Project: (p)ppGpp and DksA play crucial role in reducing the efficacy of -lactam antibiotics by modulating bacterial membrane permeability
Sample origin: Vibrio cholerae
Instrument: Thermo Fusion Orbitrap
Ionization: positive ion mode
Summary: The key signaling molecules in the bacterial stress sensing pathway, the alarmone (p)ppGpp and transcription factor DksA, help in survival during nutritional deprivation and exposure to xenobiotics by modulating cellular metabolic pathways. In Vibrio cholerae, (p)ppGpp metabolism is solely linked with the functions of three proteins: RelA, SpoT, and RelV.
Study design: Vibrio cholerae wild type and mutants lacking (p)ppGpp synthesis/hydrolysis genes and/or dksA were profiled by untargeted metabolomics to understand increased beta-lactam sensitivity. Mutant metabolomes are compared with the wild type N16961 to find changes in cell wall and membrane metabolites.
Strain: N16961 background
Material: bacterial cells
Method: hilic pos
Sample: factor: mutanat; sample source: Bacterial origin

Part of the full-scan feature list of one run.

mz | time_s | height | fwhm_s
842.6371 | 206 | 9.9e3 | 23
887.4544 | 206 | 9.6e3 | 32
880.5018 | 206 | 8.1e3 | 28
512.8676 | 206 | 7.3e3 | 25
885.4575 | 206 | 7.3e3 | 42
884.4965 | 206 | 7.2e3 | 28
903.4286 | 206 | 7.0e3 | 37
439.6395 | 206 | 6.5e3 | 25
878.5048 | 206 | 6.5e3 | 44
511.5747 | 206 | 6.4e3 | 25
662.7298 | 206 | 6.2e3 | 23
514.7914 | 206 | 4.8e3 | 9
929.3130 | 206 | 4.8e3 | 14
305.0283 | 208 | 1.3e4 | 23
575.1244 | 208 | 1.2e4 | 23
382.9738 | 208 | 1.1e4 | 28
841.6011 | 208 | 9.6e3 | 23
368.9235 | 208 | 9.3e3 | 12
528.8414 | 208 | 9.0e3 | 21
440.8586 | 208 | 8.5e3 | 11
376.6780 | 208 | 7.5e3 | 34
604.7716 | 208 | 7.1e3 | 26
424.8847 | 208 | 6.7e3 | 9
266.7529 | 208 | 5.9e3 | 23
839.6046 | 208 | 4.7e3 | 23
306.7396 | 208 | 4.7e3 | 16
291.0699 | 210 | 5.7e4 | 26
292.9935 | 210 | 2.5e4 | 14
366.9260 | 210 | 1.7e4 | 12
267.0723 | 210 | 1.5e4 | 26
327.1411 | 210 | 1.4e4 | 30
840.6402 | 210 | 1.3e4 | 32
365.0025 | 210 | 1.2e4 | 28
277.0195 | 210 | 9.2e3 | 18
350.9521 | 210 | 8.6e3 | 16
901.4312 | 210 | 7.6e3 | 25
273.8030 | 210 | 7.3e3 | 42
138.0427 | 210 | 7.2e3 | 28
924.3580 | 210 | 5.2e3 | 21
156.9840 | 210 | 4.8e3 | 48
342.0866 | 212 | 1.8e4 | 16
344.9997 | 212 | 1.5e4 | 30
308.0410 | 212 | 1.1e4 | 25
202.0114 | 212 | 1.0e4 | 37
537.1673 | 212 | 8.5e3 | 34
906.3867 | 212 | 8.0e3 | 25
315.0949 | 212 | 7.7e3 | 28
480.2805 | 212 | 7.1e3 | 142
323.0388 | 212 | 7.0e3 | 25
678.7037 | 212 | 5.5e3 | 23
588.7974 | 212 | 5.5e3 | 21
302.7454 | 212 | 5.1e3 | 26
426.8822 | 212 | 5.0e3 | 14
202.2154 | 213 | 2.2e4 | 21
202.2076 | 213 | 1.6e4 | 23
454.9089 | 213 | 6.9e3 | 19
611.1846 | 213 | 6.3e3 | 90
115.0754 | 213 | 5.8e3 | 28
435.6448 | 213 | 5.5e3 | 18
306.2638 | 213 | 5.5e3 | 39
102.0914 | 215 | 5.8e4 | 30
380.9763 | 215 | 2.2e4 | 28
201.4183 | 215 | 1.7e4 | 16
202.9463 | 215 | 1.6e4 | 23
202.3485 | 215 | 1.6e4 | 21
172.1526 | 215 | 7.6e3 | 143
532.0258 | 215 | 6.4e3 | 9
236.1570 | 215 | 6.3e3 | 14
131.0815 | 215 | 5.0e3 | 16
151.0966 | 215 | 4.7e3 | 34
357.2401 | 215 | 4.6e3 | 35
158.1539 | 217 | 3.8e4 | 23
296.2099 | 217 | 1.2e4 | 18
347.1237 | 217 | 1.2e4 | 12
131.1179 | 217 | 6.7e3 | 18
298.1146 | 217 | 6.2e3 | 28
107.0703 | 217 | 5.6e3 | 34
203.1772 | 219 | 5.9e4 | 23
458.0933 | 219 | 3.9e4 | 14
420.1373 | 219 | 3.4e4 | 14
442.1193 | 219 | 1.0e4 | 11
226.1589 | 219 | 6.2e3 | 18
202.3568 | 219 | 5.9e3 | 14
322.1801 | 219 | 5.7e3 | 14
605.9585 | 219 | 5.6e3 | 9
202.0033 | 219 | 4.6e3 | 18
261.1959 | 220 | 1.0e4 | 9
231.1703 | 220 | 7.6e3 | 11
154.0610 | 220 | 7.1e3 | 28
152.0794 | 220 | 5.4e3 | 11
257.9426 | 222 | 1.0e4 | 27
233.1495 | 222 | 8.1e3 | 11
99.1169 | 222 | 4.9e3 | 28
139.0696 | 222 | 4.5e3 | 30
182.0785 | 224 | 1.8e4 | 28
309.2277 | 224 | 1.5e4 | 57
282.2216 | 224 | 1.0e4 | 156
263.0999 | 224 | 7.8e3 | 30
134.0634 | 224 | 6.9e3 | 108
241.9477 | 224 | 6.8e3 | 18
